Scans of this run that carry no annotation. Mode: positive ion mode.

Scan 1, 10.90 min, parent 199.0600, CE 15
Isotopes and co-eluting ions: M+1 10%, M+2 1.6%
Dominant [> 25 %] | 133.0777; 112.0365; 135.0570; 108.0466; 173.1046; 112.0773; 157.1030; 137.0711; 171.0952; 184.0832; 126.0903; 142.8835; 111.0640; 181.9168

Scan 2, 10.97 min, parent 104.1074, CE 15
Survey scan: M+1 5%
Dominant [> 25 %] | 104.1076

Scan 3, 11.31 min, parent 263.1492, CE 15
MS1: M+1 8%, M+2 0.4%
Dominant [> 25 %] | 216.1424
Intermediate [5–25 %] | 217.1440; 215.1385; 263.1499
Minor [≤ 5 %] | 138.0561; 100.0754; 139.0574

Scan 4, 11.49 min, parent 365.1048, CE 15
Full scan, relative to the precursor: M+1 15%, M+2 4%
Dominant [> 25 %] | 365.1045; 305.0828
Intermediate [5–25 %] | 186.9140; 186.9097; 128.9537; 203.0525; 306.0840; 124.9374; 143.0320; 142.9486
Minor [≤ 5 %] | 347.0970; 241.1559; 256.9798; 206.9407; 167.8321; 240.2336; 164.9193; 163.8812; 200.8225; 188.7852; 246.0654; 201.0455; 159.0559; 204.0542; 175.0283; 238.9977; 328.9649; 185.0994; 348.0969; 144.1005; 240.0203; 347.0825; 116.0191; 290.8966; 156.9957; 105.1323

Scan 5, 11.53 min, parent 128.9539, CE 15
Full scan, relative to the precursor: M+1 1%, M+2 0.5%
Dominant [> 25 %] | 128.9520

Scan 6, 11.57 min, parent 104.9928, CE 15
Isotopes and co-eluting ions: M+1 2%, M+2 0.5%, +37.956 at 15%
Dominant [> 25 %] | 101.9239; 101.5392; 100.4510; 101.3591; 102.7211

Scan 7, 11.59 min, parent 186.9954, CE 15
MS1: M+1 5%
Dominant [> 25 %] | 112.1113; 161.8156

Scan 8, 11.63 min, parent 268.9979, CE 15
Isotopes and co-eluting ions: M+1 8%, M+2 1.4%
Dominant [> 25 %] | 104.9932; 186.9148; 186.9091
Intermediate [5–25 %] | 112.9872; 102.8647; 153.8931; 221.8081
Minor [≤ 5 %] | 136.0462; 202.1702; 223.1945; 266.7776; 122.0204; 136.8807; 175.9439; 180.9594; 121.0445; 206.8703; 191.0181; 141.1757; 214.1467; 214.8540; 262.0110; 113.1005; 196.1639; 198.7791; 265.0445; 105.0305; 105.0912; 105.8920; 158.1490; 238.0834; 114.1180; 122.0662; 149.1663; 180.9865; 132.9698

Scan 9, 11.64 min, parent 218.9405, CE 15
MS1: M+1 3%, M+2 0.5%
Dominant [> 25 %] | 101.1173; 100.1108; 186.0164; 164.9292; 190.2205

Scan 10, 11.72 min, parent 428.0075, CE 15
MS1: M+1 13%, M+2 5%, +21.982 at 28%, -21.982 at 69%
Dominant [> 25 %] | 217.0559; 362.0304; 239.0372; 195.9961; 340.0494
Intermediate [5–25 %] | 245.0516; 213.0218; 341.0560; 132.0040; 211.0072; 218.0606; 141.9854; 274.0768; 233.0492; 364.0433; 428.0089; 186.9123; 117.9875; 199.0480; 363.0399; 174.0135; 363.0306; 128.9537; 344.0203; 189.0235; 264.0370
Minor [≤ 5 %] | 144.9276; 214.0074; 120.0046; 240.0389; 232.0417; 409.9960; 112.9589; 265.0166; 279.0315; 202.0459

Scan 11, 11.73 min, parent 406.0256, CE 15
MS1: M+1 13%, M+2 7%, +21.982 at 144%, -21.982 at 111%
Dominant [> 25 %] | 217.0559; 340.0494
Intermediate [5–25 %] | 305.0845; 245.0515; 195.9949; 341.0538; 189.0244; 174.0144; 199.0461; 213.0248; 239.0367; 132.0033; 173.0292; 283.0287; 214.0039; 186.9118; 330.9955; 211.0063; 322.0402; 387.0104; 253.0161; 128.9536; 274.0757; 265.0176; 120.0030; 218.0585
Minor [≤ 5 %] | 267.0280; 141.9856; 267.0347; 214.0094; 233.0528; 278.0476; 202.0449; 283.0223; 117.9868; 191.0403

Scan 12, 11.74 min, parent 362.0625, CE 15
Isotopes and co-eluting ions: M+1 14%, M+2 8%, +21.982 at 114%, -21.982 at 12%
Dominant [> 25 %] | 305.0837; 143.0326; 244.0791; 186.9121
Intermediate [5–25 %] | 195.9943; 347.0194; 152.0319; 177.0622; 221.0549; 203.0550; 200.0399; 297.0902; 214.0045; 253.0130; 141.9857; 245.0643; 124.0367; 306.0843; 296.0861; 195.0775; 278.0682
Minor [≤ 5 %] | 251.0630; 253.0201; 191.0453; 167.0430; 279.0608; 177.0681; 210.0611; 307.2673; 196.0012; 275.0720; 296.0781; 347.0294; 174.0142; 195.0735; 223.0651

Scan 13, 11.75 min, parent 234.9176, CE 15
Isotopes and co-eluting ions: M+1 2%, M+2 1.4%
Dominant [> 25 %] | 128.9550
Intermediate [5–25 %] | 164.9271; 137.0181; 158.0989
Minor [≤ 5 %] | 134.0758; 152.8753; 103.8870; 181.1707; 148.9369; 219.0148

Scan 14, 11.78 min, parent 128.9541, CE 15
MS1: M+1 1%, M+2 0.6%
Dominant [> 25 %] | 126.8389; 101.0292; 101.1259; 108.1141; 121.0830; 120.9853; 122.0855; 128.9532; 112.0681; 104.9186; 106.0832; 111.8424; 110.9189; 109.0416
Intermediate [5–25 %] | 110.1161; 106.0038; 110.0355

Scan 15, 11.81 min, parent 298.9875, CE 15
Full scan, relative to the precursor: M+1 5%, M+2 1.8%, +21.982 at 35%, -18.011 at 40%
Dominant [> 25 %] | 164.9301
Intermediate [5–25 %] | 179.0304; 193.1062; 193.1111; 178.0941; 196.9609; 119.0098; 266.0666; 255.1491; 166.0973; 262.9673; 186.9155; 194.0883; 148.9322; 104.9910
Minor [≤ 5 %] | 116.9910; 167.0589; 298.9855; 213.1170; 194.1118; 128.9508; 119.0579; 122.0758; 180.0326; 122.0861; 197.0403; 126.0541; 211.0780; 196.9544; 186.1237; 120.0439; 165.0892; 186.0753; 165.9379; 179.9501; 108.9643

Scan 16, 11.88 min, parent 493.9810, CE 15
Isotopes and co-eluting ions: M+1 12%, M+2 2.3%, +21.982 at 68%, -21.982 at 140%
Dominant [> 25 %] | 374.0226; 392.0347
Intermediate [5–25 %] | 375.0251; 164.9302; 124.9382; 128.9538; 244.8971; 142.9505; 256.9784; 475.9669; 180.0267; 317.0848; 493.9779; 365.1049; 290.0868
Minor [≤ 5 %] | 393.0345; 292.8778; 186.9138; 437.1294; 203.0522; 226.8877; 238.9690; 358.9258

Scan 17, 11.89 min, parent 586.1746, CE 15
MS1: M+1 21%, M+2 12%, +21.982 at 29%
Dominant [> 25 %] | 462.2192; 444.2092; 542.1859; 259.1111; 586.1725; 332.1563
Intermediate [5–25 %] | 463.2229; 127.0330; 543.1912; 185.0986; 445.2102; 184.0950; 385.1343; 464.2179; 273.0844; 142.0872; 388.1468; 372.0222; 260.1126; 488.2012; 186.1028; 157.0438; 130.0315; 218.0775; 126.0256; 159.0039; 217.0712; 445.2183; 213.1238; 446.2078; 145.0438; 544.1812; 128.9539; 183.1133; 340.8810; 156.0588

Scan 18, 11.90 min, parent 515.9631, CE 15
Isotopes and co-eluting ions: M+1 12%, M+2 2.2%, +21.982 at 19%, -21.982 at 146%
Dominant [> 25 %] | 164.9297
Intermediate [5–25 %] | 266.8787; 515.9629; 350.8348; 186.9120; 414.0160; 370.9606; 414.9490; 128.9547; 238.9686; 414.0073
Minor [≤ 5 %] | 292.8757; 144.9300; 430.4223; 268.9120; 186.9172; 195.9982; 267.1157; 365.0750; 180.0221; 226.9030; 260.9579; 281.9794; 416.0381; 281.9711; 395.2423; 489.1243; 374.0340; 270.8887; 256.9783; 429.0583; 402.1960; 128.9512; 206.9389; 288.8542; 321.2367

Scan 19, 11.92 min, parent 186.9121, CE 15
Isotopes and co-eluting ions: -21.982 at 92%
Dominant [> 25 %] | 186.9113; 147.0280; 117.1140; 127.9660; 123.8766; 150.9144; 123.0123; 101.1012; 110.1514; 121.9141; 103.9030; 115.9279; 149.9281; 139.9106; 136.1156; 176.1734
Intermediate [5–25 %] | 106.8785; 182.2264; 103.0680; 105.0463; 140.9959; 170.1997; 161.9536; 106.9442; 152.1709; 113.0512; 129.0402; 154.0673; 107.0449; 125.0305; 153.0146; 116.1018; 108.8911; 126.1204; 100.0281; 105.1239

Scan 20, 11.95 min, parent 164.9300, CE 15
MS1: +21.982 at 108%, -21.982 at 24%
Dominant [> 25 %] | 122.0984; 137.1044; 141.0684; 145.0576; 138.0028

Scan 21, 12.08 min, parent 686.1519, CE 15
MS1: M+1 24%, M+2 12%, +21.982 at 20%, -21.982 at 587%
Dominant [> 25 %] | 686.1514; 459.1335; 557.1097; 588.1758; 315.0809; 413.0569
Intermediate [5–25 %] | 347.0809; 668.1415; 403.0710; 589.1772; 558.1121; 333.0900; 460.1361; 429.1220; 476.1227; 259.0181; 278.0749; 285.0705; 477.1390; 590.1729; 316.0836; 606.1854; 570.1648; 559.1042
Minor [≤ 5 %] | 414.0602; 402.1093; 357.0653; 543.1529; 203.0285; 317.0754; 486.1056; 532.1106; 249.1218; 330.0541; 348.0842; 571.1552

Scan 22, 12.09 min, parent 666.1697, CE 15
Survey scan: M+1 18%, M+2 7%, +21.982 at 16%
Dominant [> 25 %] | 439.1489; 438.1535; 568.1925; 567.1966; 666.1697; 437.1516; 295.0944
Intermediate [5–25 %] | 293.0984; 294.1004; 440.1512; 231.0435; 177.0330; 569.1924; 184.0973; 142.0860; 537.1218; 550.1813; 259.1114; 288.0645; 131.0461; 261.1264; 536.1319; 549.1820; 539.1121; 232.0466; 130.0505; 260.1125; 537.1354; 262.1296; 591.1339
Minor [≤ 5 %] | 441.1479; 179.0298; 181.0608; 289.0678; 185.0388; 114.0373

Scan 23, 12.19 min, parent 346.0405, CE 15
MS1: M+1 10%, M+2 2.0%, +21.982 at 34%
Dominant [> 25 %] | 136.0620
Intermediate [5–25 %] | 119.0359; 134.0325; 180.0749; 171.0818
Minor [≤ 5 %] | 256.2621; 138.0555; 137.0712; 170.0582; 265.1150; 186.9121; 226.2107; 105.0731; 113.0552; 120.0391; 137.0462; 155.0829; 165.0696; 299.1148; 115.0434; 175.1169; 290.1128; 137.0663; 107.0607; 159.1000; 206.0857; 285.0471; 137.0612; 149.0686; 129.0543; 149.0863; 210.0901; 266.0771; 199.1300; 120.9650; 157.0844

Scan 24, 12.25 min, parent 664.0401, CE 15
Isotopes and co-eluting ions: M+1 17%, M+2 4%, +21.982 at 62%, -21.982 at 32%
Dominant [> 25 %] | 314.9641; 450.0171; 437.1518; 334.0308; 136.0619
Intermediate [5–25 %] | 330.0590; 312.0486; 566.1955; 266.9413; 296.9534; 198.9761; 293.0986; 451.0176; 200.9316; 214.0731; 231.0429; 200.9363; 315.9638; 567.1964; 428.0363; 288.0618; 432.0080; 120.9663; 664.0392; 119.0115; 313.0500; 142.0873; 261.1256
Minor [≤ 5 %] | 535.1279; 352.0449; 431.9973; 216.9883; 182.9230; 259.1140; 316.9690; 335.0348

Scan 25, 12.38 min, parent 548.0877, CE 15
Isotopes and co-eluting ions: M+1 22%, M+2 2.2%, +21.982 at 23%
Dominant [> 25 %] | 136.0625; 302.8798
Intermediate [5–25 %] | 204.9038; 330.0601; 437.1463; 312.0481; 250.0940; 293.0971; 334.0337; 222.9122; 222.9175; 486.1091; 124.9393; 315.0806; 334.0257; 177.0330; 296.9552; 200.9312; 347.0827; 437.1585; 459.1380
Minor [≤ 5 %] | 432.0129; 232.0812; 428.0356; 394.9268; 184.0975; 216.9888; 403.0674; 137.0684; 315.0738; 137.0626; 398.9055; 296.9473; 285.0746; 432.0009; 398.8944

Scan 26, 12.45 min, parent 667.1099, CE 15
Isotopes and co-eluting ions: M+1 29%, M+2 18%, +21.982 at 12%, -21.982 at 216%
Dominant [> 25 %] | 667.1097; 538.0695; 394.0151; 296.0836; 409.0259; 209.0538
Intermediate [5–25 %] | 278.0728; 362.0416; 362.0481; 539.0692; 279.0579; 649.1004; 167.0444; 264.9749; 395.0179; 328.0617; 278.0781; 199.0143; 201.0323; 217.0569; 396.0042; 152.0333; 310.0446; 310.0501; 372.0234; 411.0247; 539.0814; 231.0432; 297.0927; 344.0421; 177.0630; 361.0716; 361.0380; 540.0635; 131.0432; 421.1094

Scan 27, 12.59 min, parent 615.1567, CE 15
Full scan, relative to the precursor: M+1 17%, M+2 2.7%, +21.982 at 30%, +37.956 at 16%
Dominant [> 25 %] | 231.0435; 232.0461; 233.0405; 357.0700; 185.0380
Intermediate [5–25 %] | 177.0331; 131.0459; 130.0504; 356.0762; 355.0737; 237.0166; 235.0206; 199.0715; 181.0610; 186.0408; 288.0644; 411.0807; 179.0289; 187.0341; 153.0662; 236.0233; 178.0360; 486.1140; 155.0816; 540.1239; 615.1560; 485.1170; 162.0221
Minor [≤ 5 %] | 410.0857; 289.0664; 179.0483; 267.0269; 257.0770; 113.0352; 358.0726; 290.0614

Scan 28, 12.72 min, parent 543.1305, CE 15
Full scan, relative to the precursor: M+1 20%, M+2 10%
Dominant [> 25 %] | 543.1304
Minor [≤ 5 %] | 155.0817; 207.1386; 156.1804; 370.8052; 152.9307; 158.0916; 351.1532; 213.8618; 424.9148; 100.9914; 370.1736; 153.1011; 141.9238; 128.1284; 110.0737; 115.0872; 188.8679; 100.0753; 422.8604; 440.2220; 500.4601; 113.8404; 120.9055; 173.8368; 130.1210; 383.2001; 475.4698; 527.2517

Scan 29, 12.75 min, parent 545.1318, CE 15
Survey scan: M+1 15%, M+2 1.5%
Dominant [> 25 %] | 545.1296
Minor [≤ 5 %] | 267.0431; 164.9298; 321.1478; 104.9927; 432.9785; 365.1065; 184.1026; 429.0962; 126.0554; 153.0638; 267.0536; 174.0412; 273.1088; 487.7131; 502.1709; 457.7125; 527.1614; 529.3323; 527.0880; 155.0801; 130.0973; 119.0104; 174.0367; 535.7175; 216.0971; 129.0988; 537.7926; 125.0724; 215.0464; 229.1278; 116.0552; 170.0486; 127.0861; 319.9445; 354.6782

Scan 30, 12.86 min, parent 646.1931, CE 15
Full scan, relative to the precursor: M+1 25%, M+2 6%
Dominant [> 25 %] | 142.0265
Intermediate [5–25 %] | 527.1458; 176.8256; 527.1629; 162.8603; 136.0620; 121.0542; 578.1429; 154.9224; 224.2121; 212.8535; 230.9235; 254.9482; 105.0649; 225.2672; 196.0779; 542.1583; 527.2972
Minor [≤ 5 %] | 129.9678; 132.0264; 143.0300; 583.6507; 191.7928; 141.0122; 201.9483; 643.1975; 136.0957; 528.1617; 116.0929; 399.1931; 118.0915; 244.9886; 105.9937; 161.2027; 182.9093; 186.0993

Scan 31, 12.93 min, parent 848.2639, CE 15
Dominant [> 25 %] | 120.0817; 129.1015; 110.0718; 844.3831; 788.6855; 838.8809; 837.0125; 654.3570; 822.1377; 840.5701; 212.1008; 797.2682; 836.9561; 821.6216; 689.8375; 739.2626; 817.0320; 845.8577; 644.2927; 789.1193; 832.9864; 837.0623; 825.1347; 820.4558; 777.4240; 823.7440; 780.2471; 225.2738; 809.2918; 841.8810; 846.5399; 844.2852; 708.9918; 775.9072; 788.1174; 240.0986

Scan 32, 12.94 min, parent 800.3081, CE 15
Dominant [> 25 %] | 120.0812; 110.0730; 129.1037; 676.0567; 764.6459; 783.1330; 798.1611; 613.4596; 593.7224; 719.9891; 662.0602; 704.3781; 786.0511; 744.5999; 641.5217; 704.8777; 169.0977; 635.0116; 100.0747; 677.6890; 551.5961; 133.0605; 141.1010; 759.8892; 344.1447; 646.9519; 781.3592; 740.3220; 619.3413; 666.2810; 791.3918; 733.8532; 215.1151; 584.3394; 774.9103; 226.1181

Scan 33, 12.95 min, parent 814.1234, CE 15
Dominant [> 25 %] | 110.0711; 720.2228; 812.3965; 720.7918; 773.2427; 679.5921; 136.0778; 809.2169; 129.1060; 671.0393; 811.6805; 773.5102; 120.0799; 680.8023; 159.0921; 791.3629; 666.3018; 750.4193; 707.4961; 790.9431; 796.9447; 746.6718; 167.1234; 184.0760; 767.7707; 812.0046; 615.3163; 627.7366; 755.5291; 647.7033; 411.2335; 562.3034; 740.3972; 297.1475; 340.6916; 680.9744

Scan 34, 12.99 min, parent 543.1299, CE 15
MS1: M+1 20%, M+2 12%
Dominant [> 25 %] | 543.1304
Intermediate [5–25 %] | 149.1343; 220.2569; 143.9467; 148.0822; 116.0075; 103.8723; 406.9608; 172.1074; 106.0503; 282.3140; 425.3542; 247.9772; 185.1490; 107.0177; 169.8301; 122.1010; 188.0755; 531.1198; 110.9442; 243.0120; 215.7746; 122.1589
Minor [≤ 5 %] | 106.8979; 132.0365; 169.8893; 194.0513; 108.0398; 384.8090; 148.0170; 122.0746; 386.2002; 280.2156; 174.8780; 112.8953; 164.1134

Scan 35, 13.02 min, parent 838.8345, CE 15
Dominant [> 25 %] | 110.0717; 420.2137; 709.9122; 816.7333; 778.3444; 761.7145; 828.1961; 781.0035; 833.4044; 835.9559; 585.8991; 765.8884; 435.2329; 826.2635; 129.1034; 817.9617; 686.6251; 773.3218; 801.3713; 279.1483; 185.0962; 120.0826; 802.5685; 828.2321; 141.1051; 595.3317; 801.2556; 657.7137; 660.7336; 368.1611; 832.4092; 837.2072; 828.4980; 468.2355; 801.3998; 743.7084

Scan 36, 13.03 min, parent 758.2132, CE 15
Dominant [> 25 %] | 281.0502; 341.0166; 355.0716; 147.0657; 282.0513; 207.0315
Intermediate [5–25 %] | 221.0838; 342.0187; 222.0899; 283.0538; 429.0855; 110.0717; 758.2242; 266.9986; 343.0151; 326.9598; 355.0645; 415.0384; 416.0406; 327.9684; 504.1077; 752.3723; 415.0257; 136.0621; 503.0958; 437.5045; 503.1060; 718.7982; 148.0660; 718.0676; 356.0742; 326.9718; 342.0080; 754.9937; 240.1330; 295.1007

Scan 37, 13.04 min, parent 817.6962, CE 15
Dominant [> 25 %] | 110.0712; 129.1022; 522.2764; 787.9840; 136.0746; 768.4183; 812.6651; 814.3797; 199.1060; 808.3610; 811.2576; 808.6450; 798.8922; 784.1412; 629.1878; 747.5856; 683.5444; 170.1359; 544.2619; 729.8749; 704.4907; 813.5511; 530.7936; 183.1165; 735.3517; 816.1809; 525.9185; 767.3493; 292.0884; 782.7221; 148.0641; 802.7025; 240.1367; 429.8151; 586.0587; 812.0665

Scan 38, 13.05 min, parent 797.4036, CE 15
Dominant [> 25 %] | 136.0775; 443.0708; 362.0467; 120.0803; 749.3875; 296.1153; 795.2515; 781.5923; 688.9780; 271.1115; 616.0336; 579.8094; 759.3760; 759.1297; 110.0721; 729.7864; 728.6196; 460.2556; 781.1892; 590.9563; 791.3503; 795.5461; 774.3989; 781.3804; 685.3715; 754.0134; 340.2308; 479.9105; 537.7748; 129.1047; 351.1351; 648.3620; 314.1288; 625.3503; 692.8474; 282.1071

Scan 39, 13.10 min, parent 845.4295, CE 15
Dominant [> 25 %] | 829.9391; 819.7385; 820.4278; 773.8735; 747.1722; 597.2456; 828.9079; 752.8496; 729.2581; 129.1017; 840.1293; 536.2879; 773.0836; 110.0726; 829.1077; 297.1888; 816.3701; 661.6966; 831.9742; 820.6497; 784.1067; 662.5497; 739.5709; 226.1220; 156.0769; 789.0471; 169.0972; 779.4282; 780.9078; 465.3123; 777.3535; 816.9008; 835.6670; 443.6670; 155.0802; 584.8623

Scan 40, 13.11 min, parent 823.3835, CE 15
Dominant [> 25 %] | 823.3943; 120.0825; 808.8274; 129.1028; 706.6091; 110.0714; 818.6853; 767.0261; 794.9435; 545.2686; 181.0974; 448.2224; 783.8902; 790.2306; 649.6753; 741.3452; 820.6053; 806.9615; 518.8252; 656.3080; 727.5952; 726.5778; 576.2933; 747.8906; 598.6053; 794.3177; 136.0753; 144.0665; 102.0572; 713.5576; 749.0725; 166.0654; 802.6064; 725.0125; 785.5311; 292.7501

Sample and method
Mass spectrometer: Waters SYNAPT G2-S
